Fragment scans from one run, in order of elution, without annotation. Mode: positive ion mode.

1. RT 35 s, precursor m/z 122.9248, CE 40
Dominant, above 60% of base peak: 51.849; 71.113; 76.203; 76.710; 82.548; 84.544; 113.471.

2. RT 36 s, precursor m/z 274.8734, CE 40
Dominant, above 60% of base peak: 122.925. Minor, 5-25%: 190.912. Trace, below 5%: 207.051.

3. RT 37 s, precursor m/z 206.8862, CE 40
Dominant, above 60% of base peak: 122.925. Major, 25-60%: 104.107.

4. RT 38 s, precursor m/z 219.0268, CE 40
Dominant, above 60% of base peak: 84.081. Major, 25-60%: 91.040; 101.878; 102.092; 130.087; 200.772.

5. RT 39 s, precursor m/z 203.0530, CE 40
Dominant, above 60% of base peak: 203.053. Minor, 5-25%: 70.065. Trace, below 5%: 50.046; 51.035; 65.024; 95.932; 116.071; 122.864.

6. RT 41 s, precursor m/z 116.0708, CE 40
Dominant, above 60% of base peak: 70.065. Minor, 5-25%: 116.071.

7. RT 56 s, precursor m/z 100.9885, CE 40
Dominant, above 60% of base peak: 100.989. Minor, 5-25%: 98.984.

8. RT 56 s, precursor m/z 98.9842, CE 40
Dominant, above 60% of base peak: 98.984.

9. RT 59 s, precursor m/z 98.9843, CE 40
Dominant, above 60% of base peak: 98.984.

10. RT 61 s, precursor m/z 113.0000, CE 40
Dominant, above 60% of base peak: 113.000. Minor, 5-25%: 70.029. Trace, below 5%: 95.024; 96.008; 98.984.

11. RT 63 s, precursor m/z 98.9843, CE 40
Dominant, above 60% of base peak: 98.984.

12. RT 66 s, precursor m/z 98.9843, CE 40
Dominant, above 60% of base peak: 98.984.

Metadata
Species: Mus musculus
MS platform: Thermo Q Exactive HF hybrid Orbitrap
Treatment: cold exposure 4 C
Method: positive mode, BEH C18
Material: brown adipose tissue
Time: 2 days
Genotype: wild type
Title: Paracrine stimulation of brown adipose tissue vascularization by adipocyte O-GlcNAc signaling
